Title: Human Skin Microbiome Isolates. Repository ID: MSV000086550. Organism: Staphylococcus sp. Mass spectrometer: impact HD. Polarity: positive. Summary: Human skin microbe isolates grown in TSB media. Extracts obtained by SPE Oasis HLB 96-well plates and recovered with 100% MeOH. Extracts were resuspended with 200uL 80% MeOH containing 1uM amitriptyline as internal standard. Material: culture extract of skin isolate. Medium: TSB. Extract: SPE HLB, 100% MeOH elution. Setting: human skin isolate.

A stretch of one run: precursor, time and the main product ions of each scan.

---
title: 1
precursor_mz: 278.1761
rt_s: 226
productMz: [91.0218,105.0395,117.0412,155.0610,178.0559,179.0634,191.0648,192.0703,203.0662,204.0732,205.0813,218.0906,233.1151,278.1762]
rel: [45.0,54.4,63.2,38.8,30.7,38.2,100.0,27.2,32.7,35.3,53.7,64.0,64.5,27.8]

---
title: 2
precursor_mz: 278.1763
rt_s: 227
productMz: [91.0218,105.0394,117.0412,155.0615,178.0557,179.0630,191.0648,192.0701,203.0660,204.0730,205.0811,218.0905,233.1152,278.1758]
rel: [44.7,53.6,57.9,37.1,28.1,34.1,100.0,25.0,32.4,34.9,56.4,71.2,68.0,28.0]

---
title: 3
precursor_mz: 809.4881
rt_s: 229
productMz: [120.0524,217.1156,245.1123,279.1569,342.1708,360.1823,376.2144,377.2176,473.2712,474.2748,475.2765,572.3425,638.3510,751.4376]
rel: [3.0,3.2,4.6,3.7,6.7,10.2,11.7,2.7,100.0,32.5,5.3,4.4,4.0,5.5]

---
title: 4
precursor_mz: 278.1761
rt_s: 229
productMz: [91.0216,105.0396,117.0410,155.0610,178.0556,179.0629,191.0646,192.0703,203.0661,204.0729,205.0811,218.0903,233.1148,278.1763]
rel: [48.7,58.2,66.0,38.9,33.2,41.1,100.0,27.4,35.6,37.6,62.9,67.8,65.5,28.1]

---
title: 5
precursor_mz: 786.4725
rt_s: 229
productMz: [70.0291,86.0631,183.1281,189.0653,211.1253,231.1533,280.1509,324.2169,393.2415,421.2378,441.3020,478.2606,566.3161,614.8445]
rel: [25.6,44.9,61.8,27.5,64.7,100.0,29.1,28.1,46.6,36.1,64.1,46.8,27.7,22.1]

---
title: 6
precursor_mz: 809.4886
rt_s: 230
productMz: [120.0523,217.1154,245.1119,279.1562,342.1710,360.1825,376.2149,377.2179,473.2713,474.2745,475.2772,572.3419,638.3513,751.4379]
rel: [4.3,4.5,5.3,3.8,7.3,10.9,13.6,3.3,100.0,32.0,5.5,4.1,4.2,5.3]

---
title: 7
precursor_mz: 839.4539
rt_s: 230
productMz: [169.1103,227.0846,263.1262,310.1281,381.2041,409.2011,410.2043,480.2769,489.2332,508.2725,509.2751,583.3218,584.3270,607.3429]
rel: [27.4,27.7,16.9,16.4,35.7,96.8,21.1,22.7,32.6,100.0,30.6,50.5,18.6,38.0]

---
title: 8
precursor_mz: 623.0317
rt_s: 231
productMz: [189.0661,289.9300,331.9427,351.9501,393.9620,413.9696,415.9663,455.9821,475.9892,477.9849,540.0035,541.0065,558.0146,623.0315]
rel: [18.4,7.4,13.5,7.6,24.0,14.8,13.6,19.8,24.1,38.7,100.0,9.6,33.2,80.3]

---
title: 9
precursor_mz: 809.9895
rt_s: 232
productMz: [70.0293,120.0526,189.0666,217.1145,245.1124,279.1565,342.1706,360.1831,376.2139,473.2711,474.2749,475.2787,638.3547,751.4375]
rel: [4.3,4.7,3.8,4.1,6.3,4.6,7.3,11.6,14.9,100.0,28.7,4.6,4.2,4.4]

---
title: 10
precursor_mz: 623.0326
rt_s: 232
productMz: [189.0661,289.9304,331.9431,351.9505,393.9631,413.9691,415.9666,455.9822,475.9888,477.9844,540.0037,541.0052,558.0140,623.0311]
rel: [20.7,6.4,12.7,9.9,23.1,13.7,14.0,22.8,23.3,41.7,100.0,10.3,32.7,92.7]

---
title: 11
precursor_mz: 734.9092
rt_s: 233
productMz: [86.0269,86.0633,120.0524,171.0536,189.0663,190.0689,199.0882,227.0855,229.1367,263.1241,601.3320,644.0096,652.4030,680.3987]
rel: [8.7,13.2,9.6,7.3,100.0,10.8,4.2,5.5,6.0,9.2,5.1,4.7,4.8,7.4]

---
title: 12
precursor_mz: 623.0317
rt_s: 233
productMz: [189.0659,289.9301,331.9429,351.9499,393.9629,413.9703,415.9653,455.9815,475.9894,477.9849,540.0030,541.0049,558.0144,623.0312]
rel: [11.7,6.9,12.9,10.3,24.2,15.5,14.1,21.9,22.6,38.9,100.0,8.0,33.1,81.0]

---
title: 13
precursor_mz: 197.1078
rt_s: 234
productMz: [70.0289,72.0453,98.0277,98.9444,100.0433,124.0845,124.9906,141.1113,153.0422,154.0489,155.0540,169.1097,180.0789,197.1072]
rel: [38.6,21.4,51.7,20.6,8.8,38.4,8.3,17.6,11.1,100.0,8.1,28.4,8.7,33.3]

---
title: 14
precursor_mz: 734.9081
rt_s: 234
productMz: [70.0293,86.0273,86.0638,120.0522,129.0753,171.0532,189.0658,190.0694,227.0856,229.1387,263.1252,622.0292,644.0118,680.3985]
rel: [8.4,8.8,15.9,12.8,6.0,9.6,100.0,9.5,8.1,6.5,10.8,7.0,7.6,7.0]

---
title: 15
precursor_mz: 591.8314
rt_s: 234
productMz: [70.0289,84.0469,86.0276,86.0631,120.0527,121.0558,129.0746,155.0554,171.0542,189.0659,263.1232,275.1948,307.0986,376.1781]
rel: [16.3,13.6,15.0,29.7,87.2,14.1,44.8,13.8,13.9,100.0,24.4,16.0,19.4,22.7]

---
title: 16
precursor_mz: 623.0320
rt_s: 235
productMz: [189.0660,289.9297,331.9425,351.9508,393.9633,413.9706,415.9661,455.9821,475.9898,477.9851,540.0038,541.0066,558.0150,623.0311]
rel: [8.0,9.0,12.3,10.0,25.0,14.5,14.0,20.5,23.1,39.8,100.0,10.1,33.1,83.3]

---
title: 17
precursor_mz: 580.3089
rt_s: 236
productMz: [70.0296,86.0628,110.0413,120.0520,127.0586,129.0734,155.0573,169.1095,183.1278,226.1357,229.1373,263.1241,264.1245,577.3299]
rel: [51.9,46.6,49.9,38.9,23.2,41.8,23.2,60.1,19.5,26.5,20.0,100.0,19.8,34.8]

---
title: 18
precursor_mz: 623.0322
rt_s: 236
productMz: [189.0661,331.9429,351.9508,393.9626,413.9700,415.9658,455.9822,457.9786,475.9890,477.9846,540.0036,541.0060,558.0141,623.0316]
rel: [21.8,13.0,9.6,24.9,15.4,15.7,20.7,7.5,24.6,39.8,100.0,9.7,33.9,86.6]

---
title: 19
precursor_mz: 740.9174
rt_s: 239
productMz: [120.0523,129.0753,231.1522,255.0983,283.0940,284.0984,307.0972,380.1514,381.1549,465.2459,493.2406,494.2433,606.3298,740.9194]
rel: [11.0,7.1,7.5,27.3,72.9,10.4,7.3,100.0,31.1,14.8,43.4,16.8,11.2,8.8]

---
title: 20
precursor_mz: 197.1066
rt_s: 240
productMz: [70.0294,72.0456,86.9745,98.0282,98.9451,116.9561,124.0845,126.0043,141.1127,148.9882,153.0424,154.0495,169.1100,180.0799]
rel: [46.7,14.1,12.3,79.0,7.7,7.8,40.1,27.8,22.3,5.8,11.9,100.0,18.2,7.0]

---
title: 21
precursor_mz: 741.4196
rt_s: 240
productMz: [86.0632,120.0519,129.0746,171.0537,227.1002,255.0980,256.1029,283.0935,284.0996,380.1519,381.1553,465.2449,493.2390,494.2429]
rel: [9.2,17.1,8.2,7.5,14.2,48.1,8.9,99.6,17.3,100.0,24.1,9.2,20.9,8.7]

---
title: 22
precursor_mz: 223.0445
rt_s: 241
productMz: [151.0012,169.0132,188.9982,190.9801,191.9796,192.9794,194.9755,196.9545,207.0126,208.0153,208.9921,209.9929,210.9908,214.9679]
rel: [8.2,10.5,3.7,62.7,12.2,7.3,3.9,7.9,74.2,7.8,100.0,16.6,7.2,4.7]

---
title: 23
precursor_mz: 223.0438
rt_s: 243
productMz: [73.0111,130.9760,148.9860,150.9974,169.0121,190.9802,191.9796,192.9788,196.9549,207.0128,208.0115,208.9919,209.9949,210.9926]
rel: [4.8,6.0,5.0,3.8,11.7,64.3,12.1,6.7,6.1,68.5,7.9,100.0,13.2,7.9]

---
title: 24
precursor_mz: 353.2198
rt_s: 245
productMz: [84.0472,110.0405,119.0571,120.0522,129.0756,136.0493,143.0593,203.0885,231.1035,235.1485,259.1533,335.2084,351.2034,353.2192]
rel: [9.9,13.6,6.3,14.6,11.5,6.3,6.4,10.3,10.9,9.2,10.6,9.0,41.3,100.0]

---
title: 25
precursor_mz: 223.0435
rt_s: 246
productMz: [73.0106,95.0539,98.9430,110.0428,112.9603,130.9758,149.0714,170.9913,177.0690,190.9796,195.0792,207.0129,208.9928,210.9869]
rel: [11.3,10.2,13.2,9.7,22.2,18.1,23.7,9.6,10.0,28.8,27.0,55.7,100.0,17.4]

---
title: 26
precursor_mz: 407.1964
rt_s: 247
productMz: [70.0286,86.0635,110.0409,120.0511,129.0734,136.0478,197.1071,211.1281,226.1351,263.0612,351.1288,405.2134,405.2493,407.1964]
rel: [7.6,5.5,16.9,9.5,9.1,6.1,7.9,12.4,5.2,8.4,20.7,9.3,8.6,100.0]

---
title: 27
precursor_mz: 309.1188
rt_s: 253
productMz: [93.0374,109.0351,110.0410,111.9984,115.0085,119.0596,121.0717,130.9732,148.9863,163.0504,177.1045,187.0086,307.1369,309.1183]
rel: [6.4,7.0,17.1,6.3,14.0,7.2,5.2,22.1,12.5,5.1,7.9,4.9,4.9,100.0]

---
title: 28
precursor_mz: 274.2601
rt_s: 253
productMz: [88.0440,102.0600,105.0396,106.0549,110.0398,129.0741,130.9735,151.9473,177.0645,191.0640,218.0896,256.2491,257.2524,274.2598]
rel: [10.1,7.4,7.2,12.3,3.8,3.6,6.2,3.8,3.9,7.5,3.9,27.0,5.4,100.0]

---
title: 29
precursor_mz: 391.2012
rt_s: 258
productMz: [107.0570,110.0418,120.0523,121.0714,129.0745,130.9734,143.0544,147.0918,177.1055,197.1087,268.1239,298.1332,389.2141,391.2010]
rel: [3.9,8.1,7.7,3.5,5.1,8.0,3.3,3.8,3.5,4.9,2.6,2.6,15.7,100.0]

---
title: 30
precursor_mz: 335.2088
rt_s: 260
productMz: [70.0274,84.0473,86.0602,97.0687,109.0707,110.0427,120.0508,148.9864,188.1245,303.1203,317.2002,333.1573,333.1906,335.2077]
rel: [5.6,4.9,4.1,4.1,3.7,8.5,6.7,8.9,3.9,4.0,9.0,18.8,7.3,100.0]

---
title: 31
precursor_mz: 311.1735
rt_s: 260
productMz: [83.0146,95.0539,108.9996,130.9741,149.0708,151.0844,153.0304,163.0878,181.1016,191.0845,209.0981,210.0979,237.0981,309.1146]
rel: [8.4,6.8,6.1,6.2,5.5,10.2,17.0,7.4,12.0,18.1,100.0,11.5,8.2,10.7]

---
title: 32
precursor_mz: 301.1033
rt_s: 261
productMz: [81.0357,84.0472,85.0512,98.9520,103.0081,111.0627,129.0755,130.0587,130.9754,154.9849,179.0835,186.0910,299.2460,301.1017]
rel: [6.4,100.0,11.2,11.3,11.3,11.1,14.8,5.1,4.4,6.4,4.3,9.7,4.9,7.1]

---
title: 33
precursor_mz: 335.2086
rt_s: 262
productMz: [84.0457,86.0630,109.0716,110.0410,120.0519,130.9743,148.9890,174.1083,220.1154,333.1913,335.2077]
rel: [7.7,6.2,5.5,10.3,5.2,11.5,8.3,6.9,6.1,11.2,100.0]

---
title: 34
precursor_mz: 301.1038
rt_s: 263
productMz: [81.0365,84.0473,98.9513,103.0078,109.0339,111.0618,113.0305,129.0738,133.0373,151.0488,154.9834,161.0740,179.0850,301.1014]
rel: [8.7,100.0,15.4,7.1,6.3,8.0,6.8,15.3,16.6,7.4,6.6,5.5,31.6,5.9]

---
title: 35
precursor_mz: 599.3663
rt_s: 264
productMz: [70.0297,84.0474,95.0530,120.0504,129.0748,155.0575,171.0525,186.0911,283.0930,299.2455,300.2491,301.1015,301.2530,599.3660]
rel: [3.1,7.5,2.6,2.3,6.2,2.5,2.5,2.8,2.4,100.0,28.8,7.6,2.5,10.2]

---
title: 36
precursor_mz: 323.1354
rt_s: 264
productMz: [84.0480,86.0635,110.0426,112.0565,115.0062,130.9748,148.9868,167.0017,187.0077,223.0263,251.1100,252.1116,321.1884,323.1350]
rel: [13.4,6.1,12.7,6.7,6.6,20.8,14.5,6.7,8.3,10.0,35.3,7.0,7.4,100.0]

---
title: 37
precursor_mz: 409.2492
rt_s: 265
productMz: [70.0289,110.0430,115.0576,120.0508,136.0482,148.9893,183.1316,197.1072,211.1254,229.0591,289.1190,361.2100,407.1898,409.2512]
rel: [16.1,5.3,6.8,11.0,14.2,6.7,5.6,14.5,8.5,5.6,7.0,5.1,6.2,100.0]

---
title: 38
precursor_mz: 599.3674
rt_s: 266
productMz: [84.0474,86.0631,115.0579,120.0532,127.0575,129.0747,155.0561,171.0533,221.1322,299.2455,300.2477,301.1009,301.2523,599.3640]
rel: [14.9,4.9,4.2,5.2,4.5,16.1,3.9,7.3,5.8,100.0,19.5,6.4,4.4,18.2]

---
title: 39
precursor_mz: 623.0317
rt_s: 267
productMz: [289.9299,331.9433,351.9504,393.9630,413.9705,415.9648,455.9813,457.9783,475.9890,477.9850,540.0034,541.0056,558.0142,623.0314]
rel: [8.2,12.4,10.2,25.5,18.2,15.1,21.4,7.3,25.7,40.9,100.0,9.2,35.0,82.9]

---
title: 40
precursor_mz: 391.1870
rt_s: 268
productMz: [84.0474,110.0412,120.0519,130.9733,148.9902,166.9995,211.0592,335.1182,359.1584,360.1614,374.1815,375.1840,389.2122,391.1872]
rel: [9.9,9.6,13.1,9.9,11.5,9.2,34.9,13.1,48.0,11.7,93.0,21.8,14.7,100.0]

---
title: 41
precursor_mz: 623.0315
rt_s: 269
productMz: [289.9309,331.9429,351.9503,393.9633,413.9699,415.9652,455.9817,457.9776,475.9890,477.9841,540.0032,541.0067,558.0148,623.0312]
rel: [7.4,12.3,9.8,24.3,15.4,14.5,19.9,6.1,22.6,37.6,100.0,8.9,33.4,81.0]

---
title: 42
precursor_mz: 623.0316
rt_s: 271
productMz: [289.9297,331.9430,351.9502,393.9631,413.9705,415.9646,455.9826,457.9783,475.9893,477.9853,540.0036,541.0057,558.0149,623.0314]
rel: [8.2,15.0,9.1,27.5,17.1,14.6,21.8,6.3,24.9,37.7,100.0,9.6,31.7,79.4]

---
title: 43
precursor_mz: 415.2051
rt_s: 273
productMz: [91.0222,107.0551,117.0401,119.0571,120.0602,133.0379,135.0536]
rel: [4.5,10.5,2.6,100.0,13.1,2.4,13.0]

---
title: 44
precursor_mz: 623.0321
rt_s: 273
productMz: [289.9302,331.9427,351.9508,393.9628,413.9697,415.9652,455.9817,457.9779,475.9891,477.9842,540.0037,541.0071,558.0157,623.0312]
rel: [7.9,12.4,8.2,24.6,14.9,13.9,20.2,5.8,22.8,36.7,100.0,9.6,33.0,83.6]

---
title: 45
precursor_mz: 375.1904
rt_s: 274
productMz: [154.9920,179.0306,195.0632,211.0596,287.0965,302.1203,319.1243,343.1620,344.1663,345.1625,358.1865,359.1899,360.1869,375.1897]
rel: [4.9,7.9,4.9,18.3,3.4,7.3,11.1,63.1,16.6,4.0,99.1,27.6,7.1,100.0]

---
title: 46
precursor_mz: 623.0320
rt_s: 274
productMz: [289.9303,331.9427,351.9504,393.9628,413.9704,415.9655,455.9824,457.9789,475.9893,477.9849,540.0034,541.0046,558.0141,623.0309]
rel: [8.2,11.6,9.1,23.3,13.5,13.2,17.5,6.9,22.9,37.2,100.0,8.9,32.8,85.1]

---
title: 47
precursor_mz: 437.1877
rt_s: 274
productMz: [110.0416,129.0757,130.9733,226.1366,303.1067,358.1850,375.1900,376.1901,397.1725,398.1765,415.1835,416.1836,435.2681,437.1866]
rel: [1.2,1.4,1.2,1.2,3.1,3.3,5.9,1.3,42.6,7.7,8.9,1.8,2.2,100.0]

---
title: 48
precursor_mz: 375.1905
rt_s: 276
productMz: [154.9921,179.0304,195.0633,211.0595,287.0970,302.1219,319.1249,343.1627,344.1658,345.1624,358.1867,359.1903,360.1872,375.1900]
rel: [5.7,10.7,5.1,19.1,4.5,7.5,10.9,78.4,21.0,4.6,100.0,29.3,6.6,84.1]

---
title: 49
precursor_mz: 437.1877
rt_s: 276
productMz: [84.0468,120.0526,129.0742,183.1268,211.1257,226.1360,229.1376,375.1889,397.1724,398.1757,399.1713,415.1833,435.2612,437.1877]
rel: [6.2,8.1,15.2,5.2,6.7,6.3,5.2,13.3,100.0,19.8,6.2,16.1,11.3,77.2]

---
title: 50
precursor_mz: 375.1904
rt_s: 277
productMz: [154.9916,179.0305,195.0636,211.0598,287.0976,302.1212,319.1242,343.1625,344.1661,345.1611,358.1869,359.1898,360.1871,375.1899]
rel: [5.0,10.6,5.2,18.6,3.7,7.4,12.1,67.9,18.6,4.0,100.0,27.5,6.6,95.8]

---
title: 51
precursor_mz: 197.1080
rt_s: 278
productMz: [70.0294,72.0450,95.0165,98.0290,98.9443,121.0012,124.0846,141.1123,153.0428,154.0491,169.1122,180.0825,195.0907,197.1066]
rel: [46.3,8.2,9.2,85.4,10.1,14.1,56.9,18.2,28.2,100.0,35.2,8.2,15.9,52.1]

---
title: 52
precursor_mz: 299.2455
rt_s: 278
productMz: [95.0533,118.8917,130.9751,136.9045,148.9866,154.9175,166.9996,172.9291,190.9420,192.9365,210.9491,228.9610,246.9728,299.2455]
rel: [18.6,25.5,28.0,100.0,21.4,73.9,12.9,47.0,47.3,17.5,14.1,65.8,58.2,18.3]

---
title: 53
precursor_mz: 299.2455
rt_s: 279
productMz: [95.0539,118.8901,130.9740,136.9049,148.9865,154.9169,167.0021,172.9301,190.9428,192.9361,210.9473,228.9614,246.9731,284.2830]
rel: [11.2,14.0,14.2,100.0,13.7,90.0,10.1,58.8,38.5,19.2,31.2,81.5,67.7,14.9]

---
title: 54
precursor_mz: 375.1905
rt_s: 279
productMz: [130.9744,179.0298,211.0600,212.0631,287.0959,302.1212,319.1242,343.1633,344.1655,345.1613,358.1872,359.1893,360.1890,375.1902]
rel: [6.4,12.0,18.7,4.6,5.3,5.8,9.8,79.9,17.7,4.3,100.0,28.1,6.2,95.2]

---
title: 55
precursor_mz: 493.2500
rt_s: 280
productMz: [70.0312,95.0547,129.0757,130.9746,194.9818,211.1355,226.1384,229.1343,243.2118,263.1294,299.2454,300.2493,490.3188,491.2974]
rel: [7.3,7.8,8.3,6.8,100.0,5.3,5.7,14.0,9.1,5.0,78.7,20.8,6.1,8.0]

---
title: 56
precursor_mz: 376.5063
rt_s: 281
productMz: [70.0307,120.0515,129.0738,130.0787,130.9744,148.9872,166.9988,211.0597,223.0327,284.9886,319.1234,343.1625,358.1858,359.1904]
rel: [15.3,19.3,18.4,14.2,66.9,54.5,21.9,26.5,40.8,14.3,12.9,42.6,100.0,14.3]

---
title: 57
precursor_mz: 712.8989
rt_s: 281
productMz: [86.0629,129.0755,176.0164,187.1266,201.1025,229.0994,231.0634,247.0573,286.1263,299.2486,300.1420,302.1046,399.1272,417.1371]
rel: [59.2,30.6,27.3,20.2,46.9,25.5,100.0,33.1,31.7,16.9,16.9,40.7,18.3,45.6]

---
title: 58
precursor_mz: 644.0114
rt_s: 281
productMz: [70.0300,123.0884,125.1033,130.9741,137.1062,151.1221,171.0516,207.1928,225.2032,266.1098,299.2448,300.2497,317.2590,644.0128]
rel: [5.2,5.9,4.7,4.5,6.5,5.1,4.8,6.7,9.8,4.6,100.0,17.6,13.2,4.7]

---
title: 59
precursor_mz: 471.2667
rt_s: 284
productMz: [84.0480,102.0236,109.0714,110.0432,120.0514,129.0754,130.9740,136.0490,148.9872,154.9854,226.1383,263.1238,299.2457,300.2505]
rel: [5.6,6.6,8.8,11.4,9.6,6.7,9.6,15.3,9.2,11.6,5.9,7.1,100.0,28.2]

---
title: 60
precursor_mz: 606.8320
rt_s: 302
productMz: [84.0466,86.0627,120.0517,121.0550,129.0757,130.0585,130.9745,136.0478,201.1068,233.1474,235.0925,263.0857,294.1668,604.3899]
rel: [12.7,19.8,100.0,17.8,20.0,10.9,10.3,10.0,9.9,8.5,8.6,10.2,9.6,14.0]

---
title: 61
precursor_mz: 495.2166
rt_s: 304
productMz: [105.0030,106.0070,166.9960,211.0591,212.0660,327.2793,373.1736,374.1787,383.0904,439.1511,440.1533,475.2014,478.2137,495.2157]
rel: [79.1,9.8,5.6,17.0,4.8,17.7,6.7,4.9,3.9,20.0,5.4,3.8,6.9,100.0]

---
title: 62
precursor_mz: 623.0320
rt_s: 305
productMz: [289.9297,331.9437,351.9508,393.9630,413.9708,415.9663,455.9825,457.9778,475.9895,477.9848,540.0034,541.0065,558.0145,623.0316]
rel: [7.2,13.3,9.6,22.0,16.0,14.2,20.3,6.5,21.8,39.8,100.0,8.4,31.6,75.9]

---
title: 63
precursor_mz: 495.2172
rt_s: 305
productMz: [70.0288,105.0034,106.0079,126.9957,130.9753,136.0484,154.9913,211.0590,327.2815,373.1791,439.1481,440.1511,478.2100,495.2160]
rel: [6.3,85.4,7.6,5.3,4.8,4.9,6.1,22.9,10.2,8.3,22.6,6.7,11.1,100.0]

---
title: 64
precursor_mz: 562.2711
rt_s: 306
productMz: [84.0465,86.0618,120.0517,129.0738,148.0334,150.9854,159.0704,263.1208,283.2506,284.2550,378.1719,471.2001,482.3130,559.3566]
rel: [4.8,5.6,8.9,4.7,4.2,5.7,4.2,5.2,100.0,32.2,4.1,4.1,5.4,4.7]

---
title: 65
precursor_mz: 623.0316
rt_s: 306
productMz: [289.9304,331.9432,351.9506,393.9626,413.9687,415.9653,455.9820,457.9787,475.9896,477.9850,540.0040,541.0056,558.0144,623.0312]
rel: [8.5,13.6,9.5,22.8,17.3,15.0,22.7,6.8,26.6,36.4,100.0,10.3,34.1,74.6]

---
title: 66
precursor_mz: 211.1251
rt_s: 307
productMz: [70.0297,72.0070,86.0633,98.0298,114.0613,127.0608,130.9736,138.1019,139.1034,153.0367,154.0493,155.1308,183.1264,211.1246]
rel: [50.9,7.7,31.3,66.1,30.2,13.3,8.8,55.9,7.5,8.3,100.0,15.8,28.4,51.9]

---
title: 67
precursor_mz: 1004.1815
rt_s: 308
productMz: [150.9802,167.0615,212.0832,247.0888,327.1171,344.1462,345.1500,509.1671,510.1748,530.2166,537.2830,608.2426,644.2687,645.2593]
rel: [5.7,3.8,23.0,10.8,10.4,100.0,11.8,12.2,7.2,4.8,4.1,8.1,5.6,5.4]

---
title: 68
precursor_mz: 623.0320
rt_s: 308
productMz: [289.9292,331.9435,351.9508,393.9630,413.9694,415.9657,455.9827,457.9773,475.9888,477.9848,540.0035,541.0062,558.0156,623.0317]
rel: [8.0,13.9,9.2,26.1,14.9,15.4,21.0,6.9,23.3,40.2,100.0,10.2,32.0,79.5]

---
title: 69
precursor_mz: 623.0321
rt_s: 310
productMz: [289.9295,331.9433,351.9507,393.9638,413.9702,415.9652,455.9828,457.9778,475.9898,477.9848,540.0042,541.0064,558.0156,623.0321]
rel: [8.7,14.2,9.3,23.7,15.3,13.3,20.2,6.4,24.0,39.7,100.0,8.9,32.7,74.8]

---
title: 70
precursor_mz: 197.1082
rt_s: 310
productMz: [68.0141,70.0298,72.0459,98.0293,98.9436,100.0447,111.9999,124.0840,141.1151,153.0405,154.0479,169.1110,180.0780,197.1072]
rel: [5.5,63.5,18.9,56.5,8.0,12.2,5.2,48.7,8.1,10.8,100.0,36.0,6.5,29.6]

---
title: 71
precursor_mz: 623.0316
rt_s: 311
productMz: [289.9316,331.9434,351.9496,393.9633,413.9694,415.9660,455.9819,457.9787,475.9895,477.9854,540.0040,541.0057,558.0146,623.0316]
rel: [6.8,12.1,9.7,27.2,14.6,12.4,20.5,6.5,22.8,38.3,100.0,8.7,34.4,75.6]

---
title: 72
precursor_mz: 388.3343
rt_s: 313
productMz: [70.0289,88.0437,114.0617,130.9744,132.0751,133.0777,148.9883,150.0852,283.2498,284.2520,285.2563,388.3337]
rel: [2.6,6.2,8.5,3.7,69.2,4.6,2.8,5.3,100.0,19.7,3.4,12.8]

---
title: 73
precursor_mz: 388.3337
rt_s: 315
productMz: [88.0426,114.0625,130.0414,130.9727,132.0744,133.0790,148.9858,150.0875,225.0260,283.2496,284.2527,299.0456,388.3347]
rel: [8.2,9.5,4.3,4.3,39.2,9.6,5.6,7.2,10.9,100.0,20.7,4.2,11.5]

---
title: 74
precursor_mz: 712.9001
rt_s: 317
productMz: [86.0630,129.0758,199.1603,201.1042,229.1011,231.0629,258.0933,284.1455,286.1270,300.1443,302.1031,399.1253,417.1383,530.2232]
rel: [35.5,30.5,18.1,34.6,30.8,100.0,21.5,18.3,24.2,26.9,50.0,30.9,61.3,19.2]

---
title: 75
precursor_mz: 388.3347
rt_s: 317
productMz: [114.0626,130.9745,132.0749,133.0773,149.0183,207.0133,223.0451,225.0246,227.0192,283.0127,283.2485,284.2534,299.0499,388.3369]
rel: [13.6,10.2,67.5,6.3,9.3,14.0,23.3,56.9,10.3,6.0,100.0,19.2,22.7,10.4]

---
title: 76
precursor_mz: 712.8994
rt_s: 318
productMz: [86.0633,129.0760,187.1229,189.0652,201.1025,229.1000,231.0619,258.0948,286.1266,300.1411,302.1037,399.1291,417.1375,530.2221]
rel: [31.8,16.6,14.6,13.0,39.5,21.5,100.0,21.0,17.7,14.8,42.7,15.8,54.1,16.7]

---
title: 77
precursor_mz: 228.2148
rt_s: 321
productMz: [72.0112,86.0644,88.0426,98.9473,102.0635,115.0243,116.0772,144.1108,148.9898,153.0796,181.0822,228.2155]
rel: [6.2,5.0,14.1,6.8,11.1,4.9,8.6,5.0,5.1,5.7,7.4,100.0]

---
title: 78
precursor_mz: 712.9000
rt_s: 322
productMz: [86.0632,129.0749,159.0663,199.1585,201.1030,203.0633,229.1010,231.0625,286.1259,300.1441,302.1041,399.1246,417.1355,530.2250]
rel: [45.3,27.0,13.9,14.4,25.7,14.6,21.0,100.0,13.9,15.6,53.9,19.9,57.2,18.3]

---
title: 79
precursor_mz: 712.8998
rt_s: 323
productMz: [86.0636,129.0747,187.1226,201.1030,229.1011,231.0621,258.0934,274.1092,300.1426,302.1042,399.1226,417.1362,418.1369,530.2221]
rel: [42.3,22.3,19.2,47.2,26.8,100.0,20.0,18.0,22.8,43.8,16.4,66.4,15.4,25.5]

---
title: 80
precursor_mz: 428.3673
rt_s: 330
productMz: [84.0467,97.0675,119.0562,309.2666,310.2687,311.2829,324.3133,373.2240,428.3702]
rel: [4.0,3.5,2.7,100.0,25.0,3.0,3.8,3.4,6.4]

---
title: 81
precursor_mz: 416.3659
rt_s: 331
productMz: [283.2504,284.2542,297.2660,298.2690,299.2739,416.3627]
rel: [16.4,3.8,100.0,26.7,2.0,3.0]

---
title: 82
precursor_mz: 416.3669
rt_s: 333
productMz: [283.2492,284.2539,297.2661,298.2693,416.3671]
rel: [100.0,23.0,97.5,25.7,9.7]

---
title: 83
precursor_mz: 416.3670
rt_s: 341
productMz: [83.0502,88.0434,114.0618,132.0751,133.0784,150.0878,251.0321,283.2511,297.2650,307.0988,311.2822,312.2868,313.2928,416.3658]
rel: [2.1,7.4,12.6,92.8,6.1,7.3,10.9,5.2,4.9,2.5,100.0,27.0,4.0,17.1]

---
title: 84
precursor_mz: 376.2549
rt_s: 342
productMz: [86.0270,91.0213,117.0407,118.0438,119.0572,120.0614,129.0427,131.0590,145.0755,146.0793,159.0932,160.0963,185.1097,376.2536]
rel: [18.0,5.7,29.6,4.0,78.8,6.4,5.5,15.1,100.0,10.4,45.2,7.0,5.6,7.7]

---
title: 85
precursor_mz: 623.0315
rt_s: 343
productMz: [289.9306,331.9429,351.9512,393.9636,413.9695,415.9659,455.9813,457.9782,475.9892,477.9847,540.0041,541.0076,558.0164,623.0315]
rel: [7.2,9.6,7.5,24.8,16.6,13.9,20.4,6.4,23.2,40.1,100.0,8.7,30.8,78.8]

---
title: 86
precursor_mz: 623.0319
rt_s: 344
productMz: [289.9296,331.9434,351.9493,393.9625,413.9706,415.9653,455.9810,457.9789,475.9890,477.9850,540.0040,541.0077,558.0150,623.0311]
rel: [7.6,11.4,7.2,23.0,13.7,13.1,19.6,5.6,21.3,37.7,100.0,9.0,30.6,78.4]

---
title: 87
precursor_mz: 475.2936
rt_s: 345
productMz: [147.0944,251.0313,252.0367,253.0395,307.0970,308.0976,309.1057,363.1629,364.1647,419.2298,473.3341]
rel: [3.7,100.0,11.7,2.7,79.4,13.7,2.7,48.8,10.2,6.0,2.6]

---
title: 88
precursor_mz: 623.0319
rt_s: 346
productMz: [289.9301,331.9428,351.9491,393.9630,413.9699,415.9652,455.9815,457.9809,475.9886,477.9844,540.0034,541.0054,558.0145,623.0320]
rel: [6.4,12.5,8.6,24.1,17.0,14.0,20.4,6.5,21.4,39.3,100.0,8.4,32.1,78.2]

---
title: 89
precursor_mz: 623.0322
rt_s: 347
productMz: [289.9302,331.9429,351.9508,393.9624,413.9707,415.9643,455.9827,457.9792,475.9901,477.9850,540.0032,541.0045,558.0154,623.0312]
rel: [8.4,12.6,8.4,24.1,15.0,12.9,18.2,5.4,23.3,37.9,100.0,7.4,33.6,77.9]

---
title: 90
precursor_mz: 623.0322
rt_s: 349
productMz: [289.9305,331.9422,351.9505,393.9628,413.9706,415.9670,455.9825,457.9771,475.9897,477.9852,540.0049,541.0084,558.0150,623.0316]
rel: [7.8,14.2,9.1,25.7,16.6,15.4,20.3,6.8,26.3,36.7,100.0,8.7,31.7,82.3]

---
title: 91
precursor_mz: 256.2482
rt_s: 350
productMz: [74.0232,83.0513,86.0627,88.0424,91.0210,102.0609,111.0499,116.0798,130.0945,186.1636,256.2485]
rel: [1.9,2.4,2.5,12.3,2.0,13.4,2.2,4.9,2.1,3.3,100.0]
